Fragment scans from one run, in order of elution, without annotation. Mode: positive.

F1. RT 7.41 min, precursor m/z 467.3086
# Minor
87.044,98.068,133.083,144.073,177.112,205.104,329.181,350.734,376.304,437.300,457.834
# Moderate
351.193,465.320
# Major
467.310

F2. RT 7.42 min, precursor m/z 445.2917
# Minor
89.060,99.121,117.091,133.086,195.121,203.175,243.833,271.239,280.937,329.188,357.379
# Moderate
443.318,443.348
# Major
445.296

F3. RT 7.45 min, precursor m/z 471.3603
# Minor
107.086,133.083,146.093,149.129,244.185,273.257,316.723,362.262,408.352,423.318,424.351,468.487
# Moderate
469.319
# Major
471.364

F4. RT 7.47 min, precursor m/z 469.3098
# Minor
89.054,123.116,135.117,189.157,199.134,205.097,205.145,289.288,309.281,331.087,351.204,449.406,467.385
# Major
469.316

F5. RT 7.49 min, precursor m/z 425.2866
# Minor
121.102,165.087,173.016,173.152,179.009,191.179,234.184,242.083,307.264,326.231,347.176,407.377,423.300
# Major
425.290

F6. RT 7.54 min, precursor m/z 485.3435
# Minor
203.076,204.239,208.209,216.066,252.185,255.138,294.305,336.332,336.723,350.334,417.891,482.258,483.336
# Major
485.344

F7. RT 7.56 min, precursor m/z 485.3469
# Minor
95.050,117.092,119.085,135.116,177.111,204.968,280.100,309.281,336.337,363.334,374.708,449.713,483.397
# Major
485.348

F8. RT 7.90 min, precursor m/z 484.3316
# Minor
81.029,87.043,115.109,173.150,175.133,177.109,188.105,231.196,481.449,482.367
# Moderate
117.091,133.084,312.302
# Major
311.295

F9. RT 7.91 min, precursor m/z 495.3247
# Minor
98.983,100.117,133.091,141.097,144.068,149.136,242.041,301.221,311.249,312.299,321.249
# Moderate
177.110
# Major
311.294,495.327

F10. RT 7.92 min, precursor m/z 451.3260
# Minor
109.098,131.072,135.076,137.133,183.173,207.125,281.157,362.342
# Moderate
89.058,98.983,133.085,177.112,312.292
# Major
311.296

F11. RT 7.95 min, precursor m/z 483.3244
# Minor
87.045,99.076,173.151,194.204,238.165,287.240,313.272,339.032,420.379,433.681,447.264,481.268
# Moderate
311.292
# Major
483.329

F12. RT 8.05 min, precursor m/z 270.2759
# Minor
149.129,192.991,251.195,252.269
# Major
270.278

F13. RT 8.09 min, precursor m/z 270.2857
# Moderate
220.884
# Major
207.924,252.268,253.264,254.261,268.258

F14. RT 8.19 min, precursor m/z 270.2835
# Minor
84.084,98.106,157.121,181.194,214.217,255.144
# Major
270.281

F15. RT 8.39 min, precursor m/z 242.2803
# Moderate
85.100,86.102,99.042,186.085
# Major
123.116

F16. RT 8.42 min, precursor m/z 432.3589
# Minor
116.997,152.080,165.090,176.078,179.005,189.089,197.013,215.025,263.281,349.204,414.342
# Moderate
151.076,432.358
# Major
98.984

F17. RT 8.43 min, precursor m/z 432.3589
# Minor
112.122,137.128,150.050,151.076,213.008,229.001,247.009,267.173,325.315,414.358,430.348
# Moderate
191.104,432.360
# Major
98.984

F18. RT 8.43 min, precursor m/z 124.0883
# Minor
124.039
# Major
124.087

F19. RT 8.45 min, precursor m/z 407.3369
# Minor
89.056,179.087,180.097,189.162,233.170,239.148,289.176,309.269,359.332,379.305,405.120,405.183,405.324
# Major
98.983

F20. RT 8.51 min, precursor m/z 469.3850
# Minor
83.048,133.085,145.102,161.113,173.096,219.169,279.227,283.176,407.246,466.479,467.496,467.540
# Moderate
466.546
# Major
469.391

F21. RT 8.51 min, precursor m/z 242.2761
# Moderate
86.106,109.096,113.093,199.224
# Major
85.099

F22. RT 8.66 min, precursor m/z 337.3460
# Minor
83.084,85.100,95.085,111.079,140.147,268.286,319.175,319.218,319.334
# Moderate
109.098,125.099,151.154,303.303
# Major
337.348

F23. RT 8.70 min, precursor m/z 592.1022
# Minor
115.077,186.122,291.214,327.329,589.403,590.428
# Moderate
87.040,115.111,117.055,173.159,175.133,233.172,310.313
# Major
117.090

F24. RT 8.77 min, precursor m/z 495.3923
# Minor
85.100,87.042,97.100,116.992,133.088,436.359,453.351,457.341,457.376,493.250,493.544
# Moderate
267.173,435.355
# Major
98.983

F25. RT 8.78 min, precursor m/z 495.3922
# Minor
114.133,116.996,121.103,151.070,242.278,267.171,312.295,347.337,435.363,436.362,457.332,492.559,493.543
# Major
98.984

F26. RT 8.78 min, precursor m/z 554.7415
# Moderate
81.030,87.043,118.091,124.089,146.114,177.114,186.126,233.174,291.215,292.225,487.315,545.365
# Major
117.091,175.133

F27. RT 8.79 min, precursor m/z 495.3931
# Minor
83.009,87.044,100.987,116.996,137.130,156.113,157.120,253.200,268.179,457.333,493.225
# Moderate
267.173,435.357
# Major
98.983

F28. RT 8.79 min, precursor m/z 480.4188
# Minor
87.044,100.986,110.099,117.090,118.086,183.088,263.226,269.180,436.358,477.326,478.418
# Moderate
267.171,268.173
# Major
98.983

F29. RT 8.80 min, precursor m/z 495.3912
# Minor
87.043,116.994,119.086,177.114,267.172,268.176,286.238,317.217,436.354,437.362,457.330,493.537
# Moderate
435.359
# Major
98.983

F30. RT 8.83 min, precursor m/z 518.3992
# Minor
115.080,116.996,162.095,287.813,363.170,436.361,515.301
# Moderate
267.172,435.359,516.357,518.395
# Major
84.043,98.984,515.358

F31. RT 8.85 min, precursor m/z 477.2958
# Minor
100.989,116.994,169.196,267.174,268.174,309.099,365.164,421.234,436.360
# Moderate
435.358
# Major
98.984

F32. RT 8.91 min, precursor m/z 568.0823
# Minor
118.101,309.336
# Moderate
87.044,117.089,146.112,175.133,233.176,283.281,311.312,327.331,566.571
# Major
282.280,310.312,565.569

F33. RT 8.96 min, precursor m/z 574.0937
# Minor
101.093,115.078,157.104,244.171,487.326
# Moderate
81.031,99.078,146.112,186.126,215.147,233.175,291.213
# Major
117.090,175.133

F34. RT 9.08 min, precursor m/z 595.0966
# Minor
176.926
# Moderate
81.031,87.045,99.081,186.118,283.269,291.217,309.329,407.302,429.288
# Major
117.090,175.134,233.179,310.315

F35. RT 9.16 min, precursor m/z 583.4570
# Minor
81.030,99.077,108.085,177.115,281.307,282.236,282.285,290.988,465.501,580.551
# Moderate
117.089,175.133,233.174
# Major
583.456

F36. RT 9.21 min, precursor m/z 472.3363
# Minor
89.064,116.994,167.066,195.119,207.095,251.056,412.317,431.343,441.840,472.334
# Moderate
267.164,435.366,470.341
# Major
98.984

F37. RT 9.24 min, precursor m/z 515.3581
# Minor
116.979,205.107,217.197,275.201,327.198,436.371,437.356,476.316
# Moderate
116.995,176.960,267.169
# Major
84.043,98.983,515.355

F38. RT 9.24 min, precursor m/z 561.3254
# Minor
122.096,125.088,272.191,302.146,309.323,515.307,559.546
# Moderate
299.307,327.333,559.385
# Major
124.087,282.279,310.309,561.324

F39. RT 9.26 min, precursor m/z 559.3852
# Minor
98.982,457.259,538.522,555.892,556.324,556.364,557.276,557.529
# Moderate
87.041,145.082,556.532,557.380
# Major
124.084,559.380

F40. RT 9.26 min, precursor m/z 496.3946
# Minor
87.044,116.993,179.144,189.110,203.127,232.812,285.183,436.356,458.342,494.227
# Moderate
267.172,435.362,494.568
# Major
98.983

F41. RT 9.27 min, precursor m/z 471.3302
# Minor
98.986,132.101,142.974,175.152,243.055,267.172,336.839,416.253,468.314,468.527,468.775,469.276,469.433
# Major
471.331

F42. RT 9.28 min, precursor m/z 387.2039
# Moderate
83.083,119.090,168.996,203.084,248.124,277.037,283.146,339.342,340.345,341.197,367.360,385.209,385.348
# Major
385.254

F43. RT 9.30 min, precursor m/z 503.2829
# Minor
175.022,199.076,261.190,281.199,284.269,457.263,500.344,500.413,500.487
# Moderate
93.073,501.332,501.385,501.475
# Major
503.285

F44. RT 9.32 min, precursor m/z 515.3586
# Minor
96.092,116.992,267.136,268.189,345.160,435.348,436.365,512.384,512.489
# Moderate
84.044,267.168,494.495
# Major
98.983,515.360

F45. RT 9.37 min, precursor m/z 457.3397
# Minor
81.034,128.066,184.135,192.078,227.105,362.978,396.825,399.309,455.267,455.307
# Major
457.343

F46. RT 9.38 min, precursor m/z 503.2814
# Minor
117.092,131.083,133.066,147.116,170.132,202.087,304.833,447.097,500.500,501.280
# Moderate
457.280,501.341,501.502
# Major
503.284

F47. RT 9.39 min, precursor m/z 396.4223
# Minor
101.095,117.089,141.160,169.123,200.201,227.170,256.260,267.040,282.147,329.061,377.324,379.290,394.416
# Major
396.422

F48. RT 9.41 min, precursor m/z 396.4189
# Minor
89.056,157.128,158.159,171.056,172.167,188.915,217.156,222.093,256.255,271.161,304.241,305.865,394.356
# Major
396.422

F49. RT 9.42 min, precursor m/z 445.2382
# Minor
135.123,139.074,149.091,163.048,163.146,165.090,381.340,384.970,442.383,443.220
# Moderate
399.235,443.296
# Major
443.334,445.244

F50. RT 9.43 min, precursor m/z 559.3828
# Minor
95.088,267.295,293.123,515.299
# Moderate
87.044,266.284,538.520,539.524,556.361,556.446,556.535,557.532
# Major
124.087,559.381

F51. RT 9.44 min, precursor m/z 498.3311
# Minor
87.042,95.085,435.377,436.363,457.329,458.347,495.504,496.320,496.383,498.338
# Moderate
116.992,267.172,495.569
# Major
98.984

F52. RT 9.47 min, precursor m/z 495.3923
# Minor
88.044,93.068,115.040,171.026,187.039,203.122,436.367,457.351,492.550,493.220,493.545
# Moderate
267.174,435.361
# Major
98.984

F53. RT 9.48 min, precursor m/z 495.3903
# Minor
95.083,100.987,116.993,267.949,270.032,304.884,436.366,457.339,492.547,493.226,493.545
# Moderate
267.171,435.361
# Major
98.982

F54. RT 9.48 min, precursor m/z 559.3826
# Minor
84.044,125.087,203.120,209.075,411.315,419.230,515.325,525.294,525.739,556.378,557.391,557.588
# Major
124.085,559.381

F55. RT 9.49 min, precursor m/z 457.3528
# Moderate
133.085,135.117,152.155,197.115,454.414,454.523
# Major
84.042,165.091,248.988,285.267,289.151,455.206,455.284,455.326

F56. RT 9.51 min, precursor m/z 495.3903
# Minor
116.993,133.101,203.125,259.236,281.813,283.783,285.178,435.361,457.345,492.465,493.226,493.444
# Moderate
267.168
# Major
98.983

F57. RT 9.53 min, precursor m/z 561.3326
# Minor
87.035,87.048,125.091,190.901,251.124,282.262,311.320,327.341,408.130
# Moderate
310.311,559.516
# Major
124.087,559.379,561.324

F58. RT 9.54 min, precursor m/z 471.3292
# Minor
98.975,98.982,113.058,117.079,146.111,163.062,171.077,283.165,419.235,468.314,468.353,468.468,469.548
# Major
471.331

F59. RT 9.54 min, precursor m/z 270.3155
# Major
208.558,242.114,246.817

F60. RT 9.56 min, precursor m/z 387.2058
# Moderate
183.065,186.134,225.045,283.153,284.286,294.987,327.703,339.350,341.183,341.226,352.275,385.193,385.288
# Major
385.251

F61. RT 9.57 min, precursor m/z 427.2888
# Moderate
90.976,97.097,113.058,171.138,173.137,184.887,189.101,247.172,285.332,365.149,380.320,382.331
# Major
165.090,401.347

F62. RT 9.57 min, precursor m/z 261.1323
# Minor
80.944,111.119,191.130,245.139
# Major
261.132

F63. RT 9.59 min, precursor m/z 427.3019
# Minor
87.043,121.062,145.138,165.088,177.091,203.184,260.213,307.275,327.298,336.329,339.272,382.651,425.286
# Major
427.304

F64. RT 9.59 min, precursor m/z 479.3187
# Minor
116.994,135.013,144.132,172.876,267.152,267.172,268.181,397.343,421.207,431.369,435.364,436.361
# Moderate
479.324
# Major
98.983

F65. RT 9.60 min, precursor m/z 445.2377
# Minor
183.129,205.107,209.189,219.202,340.846,341.193,353.227,399.233,401.241,424.233,429.097,431.092
# Moderate
443.334
# Major
445.243

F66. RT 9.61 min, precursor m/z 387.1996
# Minor
83.083,124.084,181.944,191.063,339.347,342.194,385.001,385.353
# Moderate
341.190,385.257
# Major
387.197

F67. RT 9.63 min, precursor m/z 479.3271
# Minor
85.099,87.043,89.054,116.994,177.092,226.216,267.170,268.175,432.345,435.359,436.358,477.294
# Moderate
479.322
# Major
98.983

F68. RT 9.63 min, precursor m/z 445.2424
# Minor
117.087,149.021,173.195,176.082,177.112,190.999,207.035,364.938,399.231,421.386,443.355
# Moderate
400.243,443.295
# Major
445.240

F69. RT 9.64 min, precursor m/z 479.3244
# Minor
85.099,96.870,111.116,139.112,285.171,417.235,436.358,454.997,477.294
# Moderate
116.995,267.170,435.358,479.324
# Major
98.983

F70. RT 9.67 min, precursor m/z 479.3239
# Minor
80.947,116.993,123.079,267.170,311.005,311.136,359.218,435.206,435.315,436.374,476.460
# Moderate
435.366
# Major
98.984,479.324

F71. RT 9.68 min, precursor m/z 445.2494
# Minor
421.363,429.093
# Moderate
93.068,95.084,120.079,206.126,208.171,348.308,399.243,404.977,424.974,443.210
# Major
443.328

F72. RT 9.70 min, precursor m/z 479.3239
# Minor
90.978,98.853,99.116,116.994,124.940,169.197,267.172,268.173,311.131,435.363,436.363,477.408
# Major
98.984,479.326

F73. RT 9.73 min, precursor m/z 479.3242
# Minor
85.099,95.036,99.117,116.994,142.946,267.148,311.139,329.140,431.370,436.363
# Moderate
267.177,435.362,479.322
# Major
98.983

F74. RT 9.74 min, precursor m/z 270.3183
# Minor
96.090,125.134,189.093,228.227,268.267
# Major
270.316

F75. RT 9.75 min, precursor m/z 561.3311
# Minor
133.082,283.289,303.285,457.273,470.316,515.311,559.311
# Moderate
124.087,282.280,310.316,516.323,559.522
# Major
559.380,561.324

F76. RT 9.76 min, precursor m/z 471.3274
# Minor
99.066,126.087,133.097,242.286,412.200,425.220,468.416,468.532,469.321
# Major
471.326

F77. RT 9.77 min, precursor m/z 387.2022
# Moderate
149.129,177.160,219.115,237.210,283.154,305.296,320.929,341.216,342.204,385.339
# Major
341.185,385.254,385.287

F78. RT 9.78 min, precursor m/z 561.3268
# Minor
109.102,121.103,124.087,125.069,140.045,162.905,282.281,309.328,310.308,327.323,515.310
# Moderate
559.511
# Major
559.380,561.321

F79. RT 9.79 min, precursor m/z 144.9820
# Minor
127.056,131.962
# Moderate
144.982
# Major
121.965

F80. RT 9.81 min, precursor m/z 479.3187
# Minor
87.043,116.992,172.018,199.133,268.172,311.127,431.367,434.220,437.368,477.417
# Moderate
267.172,435.365
# Major
98.984,479.326

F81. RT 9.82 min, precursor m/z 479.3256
# Minor
116.998,135.005,137.103,169.080,220.140,255.160,267.179,268.263,269.117,432.368,435.351,477.336
# Major
98.983,479.325

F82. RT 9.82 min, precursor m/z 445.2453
# Minor
80.945,123.081,151.035,175.059,225.036,314.872,341.203,386.244,401.245,404.308,429.240
# Moderate
399.235,443.325
# Major
445.242

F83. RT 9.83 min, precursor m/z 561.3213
# Minor
75.071,124.083,127.146,282.278,309.324,310.315,383.244,447.163,457.283,457.312,515.320,559.519
# Major
559.377,561.324

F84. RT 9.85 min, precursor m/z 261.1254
# Moderate
93.071
# Major
197.150,206.115

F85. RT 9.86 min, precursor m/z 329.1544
# Minor
283.149,326.286,327.163,327.219
# Major
329.152

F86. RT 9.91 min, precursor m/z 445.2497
# Minor
275.079,294.968,299.135,404.975,417.252,442.994,443.226,443.435
# Moderate
80.945,333.243,350.269,399.224,443.269
# Major
443.305

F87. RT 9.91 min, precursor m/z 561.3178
# Minor
124.083,145.178,282.277,282.954,295.285,310.306,341.199,490.991,515.320,529.791,559.333
# Moderate
559.507
# Major
559.381,561.323

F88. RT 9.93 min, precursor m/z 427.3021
# Minor
231.980,311.303,323.307,395.225,424.445,425.470
# Major
427.300

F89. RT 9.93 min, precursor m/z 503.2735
# Moderate
223.116,478.010,479.831,500.468,501.521
# Major
81.067,155.067,220.864,337.192,437.175,457.280,500.406,501.336,501.379

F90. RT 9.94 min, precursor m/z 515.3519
# Minor
84.042,133.081,163.074,171.137,216.062,256.260,334.770,344.234,388.252,435.362,458.331,499.304,513.510
# Major
515.352

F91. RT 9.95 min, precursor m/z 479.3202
# Minor
117.004,124.935,239.110,248.069,267.173,268.172,273.208,287.955,311.131,400.988,436.351,476.297
# Moderate
98.983
# Major
479.323

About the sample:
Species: Homo sapiens
Mass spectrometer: maXis impact HD
Study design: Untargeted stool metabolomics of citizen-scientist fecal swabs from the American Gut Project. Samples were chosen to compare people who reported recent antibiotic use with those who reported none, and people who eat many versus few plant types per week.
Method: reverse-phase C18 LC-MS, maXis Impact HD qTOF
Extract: 90% ethanol-water
Material: stool (fecal swab)
Study: American Gut Phase 1 - Metabolomics
Keywords: human, stool, fecal, metabolome
